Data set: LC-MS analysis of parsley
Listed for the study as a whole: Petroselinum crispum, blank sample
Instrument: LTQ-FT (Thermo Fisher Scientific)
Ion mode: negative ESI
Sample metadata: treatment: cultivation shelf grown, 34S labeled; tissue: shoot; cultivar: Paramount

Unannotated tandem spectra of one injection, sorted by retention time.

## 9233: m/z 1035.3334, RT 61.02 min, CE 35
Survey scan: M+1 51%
m/e: 485.2054; 501.5165; 605.2896; 633.4074; 781.7185; 812.0741; 911.0587; 951.4552; 954.9331; 992.1833; 992.9487; 993.9396; 995.3022; 1005.7078
INTENSITY: 45; 47; 49; 37; 15; 61; 17; 23; 25; 13; 17; 100; 21; 13

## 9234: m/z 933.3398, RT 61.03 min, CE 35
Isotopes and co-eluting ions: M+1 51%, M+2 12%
m/e: 644.2227; 720.5072; 740.4113; 758.3484; 848.4373; 890.4158; 902.0657
INTENSITY: 4; 2; 2; 3; 2; 100; 4

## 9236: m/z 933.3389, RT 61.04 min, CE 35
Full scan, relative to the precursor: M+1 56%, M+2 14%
m/e: 605.2822; 889.4667; 915.5536
INTENSITY: 2; 100; 2

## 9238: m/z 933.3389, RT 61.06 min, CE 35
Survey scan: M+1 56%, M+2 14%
m/e: 355.9776; 474.3578; 491.3760; 586.5970; 799.1594; 848.3276; 850.2166; 866.3417; 889.5315; 890.4075; 896.0550; 910.8016; 916.1694
INTENSITY: 2; 3; 3; 2; 4; 4; 6; 4; 40; 100; 2; 3; 6

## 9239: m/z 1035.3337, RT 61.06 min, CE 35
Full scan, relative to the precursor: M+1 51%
m/e: 617.2250; 672.1036; 705.3419; 921.4006; 931.5498; 977.5161; 992.9275; 994.0631; 1018.3879
INTENSITY: 31; 19; 82; 66; 61; 13; 31; 100; 73

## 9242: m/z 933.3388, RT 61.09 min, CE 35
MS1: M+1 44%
m/e: 415.1952; 642.5024; 722.2023; 799.3557; 889.9599; 890.5782; 902.3340; 917.3558
INTENSITY: 2; 2; 3; 3; 43; 100; 2; 5

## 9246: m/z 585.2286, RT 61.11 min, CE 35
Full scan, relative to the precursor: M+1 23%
m/e: 181.0694; 209.1480; 225.0922; 253.1187; 271.0791; 363.0639; 374.1452; 465.4731; 517.9875; 540.3920; 541.4666; 543.6068; 557.3481; 566.6995
INTENSITY: 3; 11; 22; 100; 21; 4; 3; 5; 6; 4; 11; 6; 3; 37

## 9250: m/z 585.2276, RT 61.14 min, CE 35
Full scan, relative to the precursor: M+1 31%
m/e: 190.9424; 209.1115; 225.0909; 253.0951; 271.0756; 285.9808; 298.2860; 499.2098; 539.2307; 541.3764; 557.5865; 563.8190; 567.3101; 572.2306
INTENSITY: 3; 5; 20; 100; 29; 3; 3; 3; 4; 12; 3; 5; 20; 3

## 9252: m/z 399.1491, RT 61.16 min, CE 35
m/e: 140.9386; 242.9796; 335.3095; 353.1622; 355.1687
INTENSITY: 3; 100; 3; 15; 5

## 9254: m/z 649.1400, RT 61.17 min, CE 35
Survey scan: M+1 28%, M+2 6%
m/e: 486.8871; 508.2602; 525.7047; 563.4909; 586.7393; 602.5845; 605.3058; 613.0718; 616.4291; 619.3419; 621.4286; 630.4432; 631.3533
INTENSITY: 4; 2; 2; 3; 4; 3; 100; 3; 3; 2; 3; 7; 3

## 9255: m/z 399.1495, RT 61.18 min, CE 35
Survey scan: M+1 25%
m/e: 242.9966; 353.3200; 354.9255; 381.3221
INTENSITY: 100; 7; 3; 2

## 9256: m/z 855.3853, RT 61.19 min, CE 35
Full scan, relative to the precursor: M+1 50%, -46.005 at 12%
m/e: 269.1142; 471.1951; 523.4628; 541.2077; 545.6658; 563.1731; 681.4022; 742.4455; 743.5655; 767.4451; 790.4156; 811.4238; 823.0795; 837.3272
INTENSITY: 14; 19; 17; 11; 11; 52; 13; 11; 26; 11; 13; 100; 25; 17

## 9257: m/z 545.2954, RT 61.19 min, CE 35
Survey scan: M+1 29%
m/e: 207.0854; 269.0356; 282.8624; 295.2189; 309.1316; 311.3652; 463.5580; 471.5038; 481.0714; 499.1663; 499.7718; 503.3555; 527.4824; 536.4804
INTENSITY: 30; 100; 6; 6; 7; 9; 7; 7; 20; 22; 9; 33; 19; 13

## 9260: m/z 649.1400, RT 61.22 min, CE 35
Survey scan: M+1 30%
m/e: 457.4592; 545.7465; 563.2830; 605.1979; 613.3895; 616.1371; 630.2916; 631.3852
INTENSITY: 3; 2; 4; 100; 2; 2; 9; 2

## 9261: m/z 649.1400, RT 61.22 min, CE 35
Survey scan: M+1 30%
m/e: 191.1324; 313.1979; 353.0624; 400.0184; 516.3387; 532.3040; 546.8827; 594.4635; 605.5367; 606.4402; 613.0013; 617.4606; 631.3585; 632.2735
INTENSITY: 6; 7; 6; 6; 22; 6; 5; 5; 13; 100; 5; 5; 24; 12

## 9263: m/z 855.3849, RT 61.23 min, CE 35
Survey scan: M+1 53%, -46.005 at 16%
m/e: 485.3676; 539.2420; 563.3450; 579.7858; 605.2232; 656.5726; 679.7496; 697.6815; 767.7905; 794.7840; 795.5594; 809.6048; 811.4041; 837.6316
INTENSITY: 9; 10; 29; 9; 15; 20; 16; 11; 14; 9; 8; 22; 100; 14

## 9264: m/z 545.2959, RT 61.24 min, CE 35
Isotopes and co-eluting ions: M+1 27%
m/e: 207.1972; 269.1665; 270.1502; 309.0262; 343.3277; 447.0782; 461.0373; 498.8583; 499.5489; 501.4722; 502.1851; 503.3851; 527.4817; 528.4763
INTENSITY: 33; 100; 15; 11; 7; 7; 9; 25; 16; 8; 9; 21; 25; 11

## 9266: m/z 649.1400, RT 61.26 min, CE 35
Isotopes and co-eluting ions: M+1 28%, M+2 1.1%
m/e: 398.1142; 587.7813; 604.1550; 605.2384; 612.9509; 630.3629; 631.3467
INTENSITY: 2; 2; 4; 100; 3; 6; 8

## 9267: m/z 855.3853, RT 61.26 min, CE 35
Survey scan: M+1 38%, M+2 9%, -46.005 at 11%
m/e: 391.2875; 443.3897; 460.3807; 494.9803; 563.2656; 588.3205; 683.2741; 706.9117; 771.1669; 782.8600; 809.3983; 811.3435; 822.7393; 837.4510
INTENSITY: 8; 10; 6; 6; 8; 8; 11; 9; 6; 6; 12; 100; 14; 12

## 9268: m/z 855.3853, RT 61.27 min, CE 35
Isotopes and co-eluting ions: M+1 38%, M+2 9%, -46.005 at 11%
m/e: 331.1053; 418.3995; 432.5029; 614.8041; 652.1334; 677.4979; 679.6408; 719.7321; 731.5778; 742.4557; 794.2314; 812.5590; 825.7067; 838.0820
INTENSITY: 43; 21; 22; 29; 21; 24; 48; 26; 47; 22; 43; 73; 27; 100

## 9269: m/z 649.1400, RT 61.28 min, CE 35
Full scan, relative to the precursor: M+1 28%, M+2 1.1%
m/e: 272.2167; 343.2181; 399.2037; 418.4917; 423.2645; 469.7676; 527.1955; 591.0464; 603.8920; 605.2584; 606.3068; 614.3021; 631.3194; 632.2592
INTENSITY: 9; 7; 7; 11; 10; 8; 8; 11; 7; 15; 100; 12; 44; 11

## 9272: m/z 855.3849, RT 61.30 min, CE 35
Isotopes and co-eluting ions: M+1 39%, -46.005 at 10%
m/e: 269.2173; 458.1827; 564.1823; 619.1021; 675.2529; 683.4144; 701.3613; 766.2920; 810.2535; 811.6818; 812.4869; 826.3831; 835.9058; 837.4757
INTENSITY: 20; 10; 15; 17; 15; 13; 12; 15; 22; 10; 100; 27; 13; 16

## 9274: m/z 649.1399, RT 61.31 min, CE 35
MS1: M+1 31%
m/e: 191.0390; 272.3231; 402.3364; 414.3521; 473.5649; 529.3849; 554.2504; 588.4101; 605.8200; 606.4728; 612.3909; 614.2451; 631.4783; 632.3739
INTENSITY: 8; 6; 6; 7; 8; 13; 10; 6; 31; 100; 18; 11; 18; 28

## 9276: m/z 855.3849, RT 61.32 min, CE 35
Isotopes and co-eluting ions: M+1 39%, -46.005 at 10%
m/e: 431.3295; 470.8523; 563.3276; 587.1232; 595.4977; 641.5928; 646.1272; 794.5204; 795.8272; 813.1606; 816.0082; 821.3384; 838.4438; 839.7862
INTENSITY: 15; 18; 22; 55; 16; 17; 32; 15; 22; 100; 16; 21; 22; 21

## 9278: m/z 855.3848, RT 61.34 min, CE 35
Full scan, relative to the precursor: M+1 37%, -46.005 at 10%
m/e: 399.3953; 587.4025; 590.2654; 679.2723; 767.5524; 776.4868; 793.3306; 809.5029; 811.3254; 812.4366; 813.5502; 823.5892; 833.9614; 837.4102
INTENSITY: 10; 7; 9; 8; 10; 8; 12; 10; 52; 100; 14; 11; 29; 15

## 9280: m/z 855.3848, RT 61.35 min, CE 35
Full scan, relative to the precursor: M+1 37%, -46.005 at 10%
m/e: 258.2797; 519.7087; 563.1791; 587.3065; 605.2272; 689.1926; 748.7505; 767.3885; 770.5798; 774.1074; 793.7208; 812.8011; 813.4821; 826.6132
INTENSITY: 27; 19; 62; 75; 42; 24; 61; 18; 53; 36; 18; 18; 100; 29

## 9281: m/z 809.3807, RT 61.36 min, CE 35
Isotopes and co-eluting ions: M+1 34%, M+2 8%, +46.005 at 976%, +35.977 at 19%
m/e: 253.1592; 397.1875; 415.2576; 559.3096; 577.2458; 647.1510
INTENSITY: 2; 13; 15; 100; 50; 2

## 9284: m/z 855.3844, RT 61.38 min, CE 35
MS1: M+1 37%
m/e: 521.4695; 526.8713; 539.4696; 545.5042; 592.6396; 690.1564; 773.2263; 793.5111; 810.5509; 811.3109; 812.7275; 813.5382; 838.4858; 839.5451
INTENSITY: 12; 16; 13; 11; 23; 13; 15; 26; 36; 12; 35; 100; 16; 16

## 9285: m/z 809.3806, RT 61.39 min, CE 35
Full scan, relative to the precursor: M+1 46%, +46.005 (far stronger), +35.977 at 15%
m/e: 397.2228; 415.3100; 559.3174; 577.2524; 647.1590
INTENSITY: 14; 13; 100; 54; 4

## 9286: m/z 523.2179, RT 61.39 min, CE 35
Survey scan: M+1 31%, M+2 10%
m/e: 281.9099; 361.1940; 377.0615; 391.2913; 393.6669; 447.2729; 449.3692; 453.8586; 461.4977; 467.2429; 477.4033; 479.3357; 491.1141; 505.3650
INTENSITY: 29; 16; 12; 43; 29; 20; 12; 23; 34; 14; 11; 57; 39; 100

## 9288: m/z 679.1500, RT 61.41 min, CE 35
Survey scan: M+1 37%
m/e: 617.5172; 635.2249
INTENSITY: 3; 100

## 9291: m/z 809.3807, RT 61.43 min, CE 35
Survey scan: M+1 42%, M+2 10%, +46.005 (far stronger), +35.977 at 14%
m/e: 397.2756; 415.3046; 559.2823; 577.2155; 647.3492
INTENSITY: 14; 14; 100; 53; 3

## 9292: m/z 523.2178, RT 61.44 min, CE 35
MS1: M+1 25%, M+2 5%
m/e: 209.1686; 315.1592; 345.3981; 427.2039; 431.2770; 448.3196; 454.9827; 461.8173; 477.5250; 479.3243; 485.3023; 495.3517; 505.5054; 508.3810
INTENSITY: 9; 18; 12; 11; 21; 13; 18; 9; 14; 21; 27; 13; 100; 12

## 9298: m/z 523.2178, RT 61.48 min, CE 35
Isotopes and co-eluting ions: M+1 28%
m/e: 257.1274; 288.9354; 345.3364; 401.3375; 436.3428; 449.2431; 463.5300; 482.1852; 486.5700; 487.3878; 491.3958; 495.1372; 505.1637; 509.5648
INTENSITY: 14; 19; 12; 12; 11; 29; 56; 12; 11; 18; 21; 11; 100; 15

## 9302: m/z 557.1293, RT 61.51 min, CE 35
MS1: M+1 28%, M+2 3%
m/e: 471.2661; 513.2076
INTENSITY: 4; 100

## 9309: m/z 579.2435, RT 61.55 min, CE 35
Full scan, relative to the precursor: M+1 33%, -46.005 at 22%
m/e: 189.9367; 193.0925; 218.1105; 355.2293; 367.3669; 385.2479; 519.3177; 533.2881; 535.3350; 536.4108; 548.0385; 549.3425; 561.3889; 563.3443
INTENSITY: 5; 13; 11; 15; 12; 5; 12; 100; 11; 8; 8; 6; 8; 5

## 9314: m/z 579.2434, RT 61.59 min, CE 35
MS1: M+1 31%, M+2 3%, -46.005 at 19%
m/e: 189.9531; 193.0250; 218.0928; 352.2968; 355.1858; 367.2521; 370.0385; 385.2247; 506.3376; 518.4598; 519.3563; 533.3924; 549.1935; 561.2732
INTENSITY: 13; 16; 17; 17; 26; 41; 9; 25; 13; 9; 25; 100; 10; 37

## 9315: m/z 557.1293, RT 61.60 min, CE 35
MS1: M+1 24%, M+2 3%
m/e: 350.2881; 439.2816; 472.2216; 497.3199; 513.1662; 514.1522; 539.2852; 540.3691
INTENSITY: 3; 2; 4; 2; 23; 100; 7; 3

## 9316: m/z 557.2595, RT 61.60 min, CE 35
m/e: 349.2403; 471.2463; 497.3502; 513.2396; 539.3467
INTENSITY: 2; 3; 3; 100; 3

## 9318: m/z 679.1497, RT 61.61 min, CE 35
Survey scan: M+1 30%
m/e: 632.9133; 635.2587
INTENSITY: 3; 100

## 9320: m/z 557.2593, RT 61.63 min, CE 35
m/e: 349.1119; 471.1963; 513.1367; 539.4161
INTENSITY: 2; 3; 100; 4

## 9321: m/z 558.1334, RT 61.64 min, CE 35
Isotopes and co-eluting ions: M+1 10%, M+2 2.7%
m/e: 472.2599; 497.4151; 498.2150; 513.3092; 514.1861; 539.1483; 540.3820
INTENSITY: 8; 6; 2; 16; 100; 13; 5

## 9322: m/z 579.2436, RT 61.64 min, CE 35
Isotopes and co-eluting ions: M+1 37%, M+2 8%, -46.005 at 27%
m/e: 218.1942; 352.2261; 354.2477; 355.1855; 367.2678; 385.1732; 388.3596; 404.9879; 519.1631; 531.2149; 533.2806; 535.3267; 556.8721; 561.5641
INTENSITY: 38; 8; 7; 32; 50; 29; 7; 7; 11; 8; 100; 12; 16; 13

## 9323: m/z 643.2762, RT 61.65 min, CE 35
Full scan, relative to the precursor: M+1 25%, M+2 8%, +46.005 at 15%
m/e: 402.2827; 444.3484; 488.3429; 520.3194; 525.2651; 567.4035; 570.4406; 571.3627; 599.2888; 611.3751; 625.2090
INTENSITY: 4; 5; 3; 19; 8; 26; 2; 4; 7; 100; 8

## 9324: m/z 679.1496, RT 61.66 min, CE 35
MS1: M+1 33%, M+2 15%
m/e: 586.5798; 635.1555
INTENSITY: 2; 100

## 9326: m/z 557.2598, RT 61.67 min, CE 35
m/e: 174.9525; 349.1530; 471.2870; 497.2350; 513.2336; 539.3892
INTENSITY: 2; 2; 3; 3; 100; 8

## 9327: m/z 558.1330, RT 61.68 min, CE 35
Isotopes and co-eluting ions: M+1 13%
m/e: 175.0023; 472.3810; 497.3748; 513.3165; 514.2980; 520.0839; 539.4953; 540.4548
INTENSITY: 5; 2; 5; 29; 100; 2; 7; 3

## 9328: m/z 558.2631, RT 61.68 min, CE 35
m/e: 175.0450; 472.0694; 498.4626; 513.0580; 514.1711; 539.7227; 540.3643
INTENSITY: 2; 2; 2; 2; 100; 2; 5

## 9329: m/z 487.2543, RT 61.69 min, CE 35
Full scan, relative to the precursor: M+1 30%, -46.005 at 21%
m/e: 157.1676; 191.0864; 323.0358; 370.8617; 379.0956; 398.9586; 413.4044; 415.1752; 426.5087; 440.8849; 443.6920; 468.0096; 468.7739; 469.4963
INTENSITY: 29; 38; 37; 37; 70; 30; 100; 51; 41; 64; 41; 65; 33; 62

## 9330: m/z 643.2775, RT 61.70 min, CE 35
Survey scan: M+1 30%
m/e: 402.3733; 444.2118; 488.2565; 520.2405; 525.2567; 567.3729; 593.1721; 599.3471; 611.2958; 625.2475
INTENSITY: 3; 6; 5; 26; 6; 27; 3; 10; 100; 3

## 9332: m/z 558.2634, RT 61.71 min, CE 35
m/e: 175.0525; 349.1357; 472.3009; 497.3389; 513.0827; 514.1539; 539.4141; 540.2263
INTENSITY: 4; 2; 4; 3; 8; 100; 6; 6

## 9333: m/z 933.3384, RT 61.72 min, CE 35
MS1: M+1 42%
m/e: 415.3351; 756.3299; 767.3174; 783.4258; 889.4065; 911.2953; 915.9396
INTENSITY: 7; 3; 4; 2; 100; 2; 2

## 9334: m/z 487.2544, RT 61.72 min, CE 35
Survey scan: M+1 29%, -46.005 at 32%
m/e: 253.2026; 295.1759; 371.1096; 379.0112; 389.3991; 423.6690; 427.2917; 439.7847; 440.8849; 443.3122; 451.4178; 468.8445; 469.4828; 470.3872
INTENSITY: 22; 29; 40; 30; 49; 28; 38; 23; 31; 31; 30; 23; 100; 31

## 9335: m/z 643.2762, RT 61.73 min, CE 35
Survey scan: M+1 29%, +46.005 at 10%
m/e: 402.2093; 488.3702; 508.2416; 520.2925; 525.3606; 567.3289; 570.2803; 599.1850; 611.2582; 625.3502
INTENSITY: 4; 3; 2; 18; 6; 21; 3; 6; 100; 8

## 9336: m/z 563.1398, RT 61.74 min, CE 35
m/e: 269.1631; 311.1781; 339.1476; 371.1599; 431.1835; 443.2269
INTENSITY: 100; 2; 6; 3; 20; 4

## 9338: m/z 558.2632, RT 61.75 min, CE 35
m/e: 471.6511; 472.2512; 497.3895; 498.2562; 512.9877; 514.2689; 539.2061; 540.1745
INTENSITY: 2; 2; 6; 3; 5; 100; 5; 3

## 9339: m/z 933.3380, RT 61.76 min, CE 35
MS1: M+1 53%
m/e: 269.3220; 281.0527; 753.5997; 771.7072; 799.3207; 889.3901; 903.9774; 915.6987
INTENSITY: 2; 2; 3; 4; 2; 100; 4; 5

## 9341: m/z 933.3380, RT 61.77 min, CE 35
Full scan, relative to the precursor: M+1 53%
m/e: 671.2008; 706.2151; 758.4471; 799.2134; 816.4475; 822.6347; 848.4484; 866.4990; 872.2219; 889.0155; 890.4481; 901.5508; 912.0505; 916.8371
INTENSITY: 3; 4; 5; 4; 4; 3; 7; 10; 2; 10; 100; 7; 3; 5

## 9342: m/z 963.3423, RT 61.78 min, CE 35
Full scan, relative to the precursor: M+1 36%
m/e: 373.4258; 545.3334; 563.1963; 564.3041; 565.4170; 707.4182; 799.2426; 800.3757; 919.3925; 931.3713
INTENSITY: 2; 4; 3; 3; 3; 2; 3; 2; 100; 2

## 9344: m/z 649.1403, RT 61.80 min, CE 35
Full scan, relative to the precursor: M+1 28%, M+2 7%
m/e: 473.3187; 490.2119; 564.1021; 585.9759; 605.2108; 613.2908; 626.8579; 630.4899; 631.3254
INTENSITY: 2; 2; 2; 2; 100; 2; 4; 5; 6
